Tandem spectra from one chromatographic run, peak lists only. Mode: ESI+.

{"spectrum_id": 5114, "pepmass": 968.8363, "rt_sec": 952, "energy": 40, "mzs": [88.113], "intensities": [100]}

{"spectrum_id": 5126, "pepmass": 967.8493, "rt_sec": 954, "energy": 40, "mzs": [88.113, 89.116], "intensities": [100, 8]}

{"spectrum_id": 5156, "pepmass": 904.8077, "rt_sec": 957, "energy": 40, "mzs": [88.113, 647.503], "intensities": [100, 14]}

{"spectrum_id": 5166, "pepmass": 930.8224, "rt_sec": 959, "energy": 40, "mzs": [88.113], "intensities": [100]}

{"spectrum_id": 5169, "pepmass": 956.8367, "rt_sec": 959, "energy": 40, "mzs": [88.113, 102.128], "intensities": [100, 9]}

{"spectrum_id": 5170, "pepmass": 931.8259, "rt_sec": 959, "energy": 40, "mzs": [88.113, 89.116], "intensities": [100, 10]}

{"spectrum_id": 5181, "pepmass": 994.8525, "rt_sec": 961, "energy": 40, "mzs": [88.113], "intensities": [100]}

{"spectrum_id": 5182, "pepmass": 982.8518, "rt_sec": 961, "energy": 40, "mzs": [74.097, 85.102, 88.113, 102.128], "intensities": [6, 16, 32, 100]}

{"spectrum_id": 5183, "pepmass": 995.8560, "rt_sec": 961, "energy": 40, "mzs": [88.113, 89.116], "intensities": [100, 8]}

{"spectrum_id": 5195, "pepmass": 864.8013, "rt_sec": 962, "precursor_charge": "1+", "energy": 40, "mzs": [60.082], "intensities": [100]}

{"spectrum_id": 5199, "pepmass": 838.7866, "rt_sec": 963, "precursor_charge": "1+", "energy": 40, "mzs": [59.061, 60.082], "intensities": [22, 100]}

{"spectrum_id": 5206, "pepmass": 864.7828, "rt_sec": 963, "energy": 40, "mzs": [60.082], "intensities": [100]}

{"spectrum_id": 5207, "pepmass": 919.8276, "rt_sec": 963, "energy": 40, "mzs": [88.113, 89.116], "intensities": [100, 9]}

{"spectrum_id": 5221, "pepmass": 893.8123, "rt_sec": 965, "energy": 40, "mzs": [88.113, 89.116], "intensities": [100, 8]}

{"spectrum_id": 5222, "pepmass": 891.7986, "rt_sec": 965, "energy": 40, "mzs": [68.963, 284.704, 296.252, 511.371, 573.929], "intensities": [91, 80, 100, 89, 95]}

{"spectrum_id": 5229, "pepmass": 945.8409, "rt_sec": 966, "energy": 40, "mzs": [88.113, 89.116], "intensities": [100, 9]}

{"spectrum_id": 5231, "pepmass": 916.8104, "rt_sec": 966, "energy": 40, "mzs": [163.478, 220.488, 227.209, 596.123, 728.760], "intensities": [91, 96, 96, 100, 100]}

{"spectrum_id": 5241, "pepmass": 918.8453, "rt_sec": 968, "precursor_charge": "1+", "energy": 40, "mzs": [88.113], "intensities": [100]}

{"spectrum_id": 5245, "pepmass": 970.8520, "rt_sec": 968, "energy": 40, "mzs": [88.113], "intensities": [100]}

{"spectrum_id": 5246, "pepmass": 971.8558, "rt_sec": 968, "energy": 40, "mzs": [88.113, 89.116], "intensities": [100, 9]}

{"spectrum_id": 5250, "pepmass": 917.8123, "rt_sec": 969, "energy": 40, "mzs": [69.889, 340.143, 541.367, 648.577, 667.182, 713.141, 868.931], "intensities": [84, 92, 79, 85, 88, 81, 100]}

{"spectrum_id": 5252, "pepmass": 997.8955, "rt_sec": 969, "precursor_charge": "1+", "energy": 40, "mzs": [88.113, 89.116], "intensities": [100, 8]}

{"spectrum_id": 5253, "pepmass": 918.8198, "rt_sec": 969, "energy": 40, "mzs": [88.113], "intensities": [100]}

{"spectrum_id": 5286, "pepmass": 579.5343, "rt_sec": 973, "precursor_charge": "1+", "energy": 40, "mzs": [57.071, 67.055, 69.071, 71.086, 81.071, 83.086, 85.102, 95.086, 109.101, 579.531], "intensities": [41, 19, 15, 22, 26, 13, 14, 27, 12, 100]}

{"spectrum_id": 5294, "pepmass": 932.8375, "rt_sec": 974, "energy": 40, "mzs": [88.113], "intensities": [100]}

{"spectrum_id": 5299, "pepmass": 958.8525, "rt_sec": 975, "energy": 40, "mzs": [88.113], "intensities": [100]}

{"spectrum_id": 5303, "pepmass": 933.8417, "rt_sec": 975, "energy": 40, "mzs": [88.113, 89.116], "intensities": [100, 9]}

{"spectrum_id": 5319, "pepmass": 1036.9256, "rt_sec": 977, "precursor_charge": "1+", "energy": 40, "mzs": [85.102, 102.128], "intensities": [17, 100]}

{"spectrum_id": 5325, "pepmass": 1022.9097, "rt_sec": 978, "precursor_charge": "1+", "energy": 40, "mzs": [88.113], "intensities": [100]}

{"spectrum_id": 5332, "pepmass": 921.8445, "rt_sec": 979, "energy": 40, "mzs": [88.113, 89.116], "intensities": [100, 10]}

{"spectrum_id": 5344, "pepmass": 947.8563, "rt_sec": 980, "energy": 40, "mzs": [88.113, 89.116], "intensities": [100, 9]}

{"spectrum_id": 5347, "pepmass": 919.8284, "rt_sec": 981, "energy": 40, "mzs": [108.070, 176.798, 335.113, 521.879, 615.302], "intensities": [83, 96, 93, 100, 85]}

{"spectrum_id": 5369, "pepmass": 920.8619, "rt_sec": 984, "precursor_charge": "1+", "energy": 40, "mzs": [88.113], "intensities": [100]}

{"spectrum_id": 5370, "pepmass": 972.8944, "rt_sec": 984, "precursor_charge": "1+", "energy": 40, "mzs": [88.113], "intensities": [100]}

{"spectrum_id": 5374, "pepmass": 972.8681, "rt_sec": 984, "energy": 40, "mzs": [88.113], "intensities": [100]}

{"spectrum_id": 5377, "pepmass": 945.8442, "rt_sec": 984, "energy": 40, "mzs": [69.071, 81.070, 83.086, 86.097, 88.113, 93.070, 95.086, 339.290, 548.632, 580.300], "intensities": [82, 52, 54, 48, 63, 58, 46, 100, 45, 48]}

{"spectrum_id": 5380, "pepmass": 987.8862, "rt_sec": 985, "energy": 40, "mzs": [85.102, 102.128, 103.131], "intensities": [11, 100, 10]}

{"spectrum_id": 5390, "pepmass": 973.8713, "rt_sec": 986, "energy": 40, "mzs": [88.113, 89.116], "intensities": [100, 9]}

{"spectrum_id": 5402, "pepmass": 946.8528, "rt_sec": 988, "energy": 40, "mzs": [74.097, 88.113], "intensities": [17, 100]}

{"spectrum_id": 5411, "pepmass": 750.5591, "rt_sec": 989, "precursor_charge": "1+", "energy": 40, "mzs": [88.113], "intensities": [100]}

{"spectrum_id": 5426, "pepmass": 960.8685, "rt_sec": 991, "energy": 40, "mzs": [88.113, 102.128], "intensities": [100, 5]}

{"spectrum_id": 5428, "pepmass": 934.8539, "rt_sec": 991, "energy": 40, "mzs": [88.113, 649.519], "intensities": [100, 7]}

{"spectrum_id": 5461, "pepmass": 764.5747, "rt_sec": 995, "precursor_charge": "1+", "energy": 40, "mzs": [60.082, 102.128], "intensities": [8, 100]}

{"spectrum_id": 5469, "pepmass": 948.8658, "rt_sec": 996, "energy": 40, "mzs": [88.113], "intensities": [100]}

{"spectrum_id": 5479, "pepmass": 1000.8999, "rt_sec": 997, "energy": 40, "mzs": [88.113], "intensities": [100]}

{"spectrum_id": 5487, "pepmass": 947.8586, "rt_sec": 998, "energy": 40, "mzs": [67.055, 75.054, 88.113, 165.846, 336.110, 550.735, 640.227], "intensities": [40, 38, 100, 39, 39, 41, 41]}

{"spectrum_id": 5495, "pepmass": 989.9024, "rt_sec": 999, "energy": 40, "mzs": [85.102, 102.128, 103.131], "intensities": [12, 100, 10]}

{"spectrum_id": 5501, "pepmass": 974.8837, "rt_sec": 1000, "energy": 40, "mzs": [88.113], "intensities": [100]}

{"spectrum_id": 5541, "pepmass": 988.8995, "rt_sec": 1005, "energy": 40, "mzs": [88.113, 102.128], "intensities": [100, 10]}

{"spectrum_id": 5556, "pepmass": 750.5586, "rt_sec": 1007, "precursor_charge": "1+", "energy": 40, "mzs": [88.113], "intensities": [100]}

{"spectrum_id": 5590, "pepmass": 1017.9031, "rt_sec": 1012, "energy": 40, "mzs": [85.102, 102.128, 103.131], "intensities": [14, 100, 10]}

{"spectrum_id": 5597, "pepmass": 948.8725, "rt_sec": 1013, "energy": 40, "mzs": [88.113, 149.072, 544.050, 688.403, 758.988, 931.550], "intensities": [100, 74, 87, 92, 83, 84]}

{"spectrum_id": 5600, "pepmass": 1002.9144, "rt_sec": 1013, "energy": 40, "mzs": [88.113], "intensities": [100]}

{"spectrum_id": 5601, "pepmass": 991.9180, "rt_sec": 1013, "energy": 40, "mzs": [85.102, 102.128, 103.131], "intensities": [15, 100, 10]}

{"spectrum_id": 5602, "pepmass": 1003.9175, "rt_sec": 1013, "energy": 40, "mzs": [88.113, 89.116], "intensities": [100, 8]}

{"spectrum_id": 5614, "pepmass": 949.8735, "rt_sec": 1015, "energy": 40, "mzs": [69.070, 88.112, 95.086, 96.023, 294.223, 313.253, 376.752, 428.674, 551.279, 619.611], "intensities": [66, 100, 75, 52, 51, 51, 52, 49, 50, 59]}

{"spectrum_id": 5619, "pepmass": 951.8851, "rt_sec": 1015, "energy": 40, "mzs": [88.113, 89.116], "intensities": [100, 8]}

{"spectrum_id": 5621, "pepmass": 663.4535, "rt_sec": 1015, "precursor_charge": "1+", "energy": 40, "mzs": [57.071, 88.113, 251.046, 327.077, 383.140, 439.202, 495.264, 551.328, 607.390, 663.452], "intensities": [44, 7, 17, 100, 78, 75, 61, 76, 59, 15]}

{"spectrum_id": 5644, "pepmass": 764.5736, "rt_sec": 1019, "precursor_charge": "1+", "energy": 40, "mzs": [60.082, 102.128], "intensities": [8, 100]}

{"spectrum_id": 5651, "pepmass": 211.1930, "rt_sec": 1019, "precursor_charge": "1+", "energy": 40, "mzs": [88.113], "intensities": [100]}

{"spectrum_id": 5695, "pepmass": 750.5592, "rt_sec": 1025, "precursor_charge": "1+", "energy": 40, "mzs": [88.113], "intensities": [100]}

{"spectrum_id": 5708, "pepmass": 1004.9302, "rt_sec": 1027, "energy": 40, "mzs": [88.113], "intensities": [100]}

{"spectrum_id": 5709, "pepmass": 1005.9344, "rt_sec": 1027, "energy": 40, "mzs": [88.113, 89.116], "intensities": [100, 8]}

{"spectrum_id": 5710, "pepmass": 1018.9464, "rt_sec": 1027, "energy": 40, "mzs": [85.102, 102.128], "intensities": [19, 100]}

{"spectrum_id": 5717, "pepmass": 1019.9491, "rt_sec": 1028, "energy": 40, "mzs": [85.102, 102.128, 103.131], "intensities": [18, 100, 11]}

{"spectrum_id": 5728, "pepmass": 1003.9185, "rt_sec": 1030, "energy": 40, "mzs": [81.071, 88.113, 95.086, 97.102, 101.048, 102.128, 703.652, 704.118, 831.506], "intensities": [60, 100, 62, 40, 32, 63, 58, 47, 45]}

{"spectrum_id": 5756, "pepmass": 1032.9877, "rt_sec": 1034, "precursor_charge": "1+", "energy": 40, "mzs": [85.102, 102.128], "intensities": [20, 100]}

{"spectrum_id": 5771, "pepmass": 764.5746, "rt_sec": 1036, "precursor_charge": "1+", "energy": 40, "mzs": [60.082, 102.128], "intensities": [9, 100]}

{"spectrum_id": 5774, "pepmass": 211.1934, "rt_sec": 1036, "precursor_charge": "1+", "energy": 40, "mzs": [88.113], "intensities": [100]}

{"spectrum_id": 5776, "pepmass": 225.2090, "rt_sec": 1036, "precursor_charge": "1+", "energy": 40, "mzs": [60.082, 88.113, 102.128], "intensities": [8, 20, 100]}

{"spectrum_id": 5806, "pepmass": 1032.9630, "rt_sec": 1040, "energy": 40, "mzs": [88.113], "intensities": [100]}

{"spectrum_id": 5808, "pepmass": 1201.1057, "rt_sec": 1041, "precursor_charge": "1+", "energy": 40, "mzs": [88.112, 95.086, 169.164, 281.048, 300.292, 588.929, 603.548, 620.577, 631.133, 986.103], "intensities": [100, 55, 52, 41, 43, 46, 53, 43, 40, 50]}

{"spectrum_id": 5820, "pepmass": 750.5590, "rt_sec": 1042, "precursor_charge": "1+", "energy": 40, "mzs": [88.113], "intensities": [100]}

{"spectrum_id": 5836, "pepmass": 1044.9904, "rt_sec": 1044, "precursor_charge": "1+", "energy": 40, "mzs": [74.097, 88.113, 292.972, 308.965], "intensities": [23, 100, 9, 9]}

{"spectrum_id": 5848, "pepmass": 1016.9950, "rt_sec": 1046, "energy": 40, "mzs": [88.113, 717.672], "intensities": [100, 6]}

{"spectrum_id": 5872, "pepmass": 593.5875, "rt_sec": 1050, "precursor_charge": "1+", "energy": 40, "mzs": [57.071, 59.061, 71.086, 88.112, 102.128, 123.847, 310.309, 312.308], "intensities": [100, 62, 52, 42, 52, 27, 68, 29]}

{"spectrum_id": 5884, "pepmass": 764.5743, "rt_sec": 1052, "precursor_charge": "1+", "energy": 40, "mzs": [60.082, 102.128], "intensities": [9, 100]}

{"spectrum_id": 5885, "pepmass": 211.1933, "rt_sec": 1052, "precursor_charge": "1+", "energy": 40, "mzs": [88.113], "intensities": [100]}

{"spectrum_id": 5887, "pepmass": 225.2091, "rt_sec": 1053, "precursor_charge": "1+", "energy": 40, "mzs": [60.082, 88.113, 102.128], "intensities": [7, 21, 100]}

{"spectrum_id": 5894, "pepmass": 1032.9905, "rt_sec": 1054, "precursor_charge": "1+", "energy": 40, "mzs": [88.113, 95.086, 102.128, 227.875, 425.144, 730.446, 917.612], "intensities": [100, 49, 41, 39, 38, 40, 50]}

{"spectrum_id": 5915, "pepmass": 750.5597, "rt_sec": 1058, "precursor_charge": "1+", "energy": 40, "mzs": [88.113], "intensities": [100]}

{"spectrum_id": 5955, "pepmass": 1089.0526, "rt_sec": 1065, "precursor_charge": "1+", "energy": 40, "mzs": [88.113, 102.128, 385.941, 424.868], "intensities": [100, 4, 4, 4]}

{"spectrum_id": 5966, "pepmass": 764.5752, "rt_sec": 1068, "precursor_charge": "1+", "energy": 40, "mzs": [60.082, 102.128], "intensities": [9, 100]}

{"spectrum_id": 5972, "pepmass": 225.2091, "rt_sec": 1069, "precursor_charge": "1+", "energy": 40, "mzs": [60.082, 88.113, 102.128], "intensities": [7, 21, 100]}

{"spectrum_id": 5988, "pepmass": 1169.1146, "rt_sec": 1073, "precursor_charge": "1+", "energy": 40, "mzs": [88.113], "intensities": [100]}

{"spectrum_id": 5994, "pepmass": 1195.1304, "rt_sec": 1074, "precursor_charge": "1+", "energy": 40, "mzs": [88.113], "intensities": [100]}

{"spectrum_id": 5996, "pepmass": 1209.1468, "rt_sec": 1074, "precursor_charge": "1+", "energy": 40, "mzs": [85.102, 102.128], "intensities": [11, 100]}

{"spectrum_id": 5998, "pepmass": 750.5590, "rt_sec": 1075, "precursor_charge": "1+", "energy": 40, "mzs": [88.113], "intensities": [100]}

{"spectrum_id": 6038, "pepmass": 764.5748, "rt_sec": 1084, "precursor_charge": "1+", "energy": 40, "mzs": [60.082, 102.128], "intensities": [8, 100]}

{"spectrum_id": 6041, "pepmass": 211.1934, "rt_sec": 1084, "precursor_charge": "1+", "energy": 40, "mzs": [88.113], "intensities": [100]}

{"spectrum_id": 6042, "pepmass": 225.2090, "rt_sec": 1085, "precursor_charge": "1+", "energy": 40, "mzs": [60.082, 88.113, 102.128], "intensities": [7, 22, 100]}

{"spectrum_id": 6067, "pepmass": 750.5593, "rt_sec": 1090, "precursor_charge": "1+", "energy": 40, "mzs": [88.113], "intensities": [100]}

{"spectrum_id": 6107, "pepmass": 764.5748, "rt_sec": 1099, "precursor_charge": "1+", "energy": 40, "mzs": [60.082, 102.128], "intensities": [8, 100]}

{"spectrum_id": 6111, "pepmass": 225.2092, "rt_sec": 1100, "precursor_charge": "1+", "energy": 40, "mzs": [60.082, 88.113, 102.128], "intensities": [6, 23, 100]}

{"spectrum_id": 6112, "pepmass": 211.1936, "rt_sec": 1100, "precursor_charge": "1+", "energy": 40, "mzs": [88.113], "intensities": [100]}

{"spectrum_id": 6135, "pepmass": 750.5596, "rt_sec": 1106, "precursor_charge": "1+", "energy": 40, "mzs": [88.113], "intensities": [100]}

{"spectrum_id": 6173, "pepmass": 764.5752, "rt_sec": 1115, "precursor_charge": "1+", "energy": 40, "mzs": [60.082, 102.128], "intensities": [8, 100]}

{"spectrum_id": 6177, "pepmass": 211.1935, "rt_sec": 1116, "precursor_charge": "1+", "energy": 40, "mzs": [88.113], "intensities": [100]}

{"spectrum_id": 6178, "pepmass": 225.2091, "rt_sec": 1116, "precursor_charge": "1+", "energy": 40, "mzs": [60.082, 88.113, 102.128], "intensities": [7, 22, 100]}

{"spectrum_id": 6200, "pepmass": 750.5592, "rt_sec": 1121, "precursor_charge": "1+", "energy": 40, "mzs": [88.113], "intensities": [100]}

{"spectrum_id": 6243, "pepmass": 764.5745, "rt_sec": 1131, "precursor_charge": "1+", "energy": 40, "mzs": [60.082, 102.128], "intensities": [8, 100]}

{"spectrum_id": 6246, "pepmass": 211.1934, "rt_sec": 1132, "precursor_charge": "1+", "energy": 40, "mzs": [88.113], "intensities": [100]}

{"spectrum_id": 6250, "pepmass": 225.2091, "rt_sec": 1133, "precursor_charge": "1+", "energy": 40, "mzs": [60.082, 88.113, 102.128], "intensities": [8, 22, 100]}

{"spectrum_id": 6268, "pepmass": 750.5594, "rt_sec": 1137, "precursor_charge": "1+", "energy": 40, "mzs": [88.113], "intensities": [100]}

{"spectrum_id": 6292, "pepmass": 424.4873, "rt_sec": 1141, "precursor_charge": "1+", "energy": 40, "mzs": [57.071, 59.996, 76.045, 88.113, 90.977, 327.657, 344.413, 424.487], "intensities": [9, 8, 8, 12, 16, 9, 10, 100]}

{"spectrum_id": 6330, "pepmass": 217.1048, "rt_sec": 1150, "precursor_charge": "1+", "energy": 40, "mzs": [80.948, 84.081, 90.977, 111.045, 217.104], "intensities": [62, 6, 11, 4, 100]}

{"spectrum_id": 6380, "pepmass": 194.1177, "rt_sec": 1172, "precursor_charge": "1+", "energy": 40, "mzs": [58.066, 107.049, 135.044, 149.059, 194.117], "intensities": [25, 12, 92, 5, 100]}

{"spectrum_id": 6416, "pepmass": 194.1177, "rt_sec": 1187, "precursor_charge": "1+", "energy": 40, "mzs": [58.066, 107.049, 135.044, 176.107, 194.117], "intensities": [25, 15, 99, 5, 100]}

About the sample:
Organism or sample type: Mus musculus
MS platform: Thermo Q Exactive Plus Orbitrap
Sample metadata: method: positive ion mode, reversed phase C18; material: heart; genotype: Fgf21 floxed control (wild type); treatment: sham surgery (control); time: 2 weeks post-surgery; sample source: Heart
Study: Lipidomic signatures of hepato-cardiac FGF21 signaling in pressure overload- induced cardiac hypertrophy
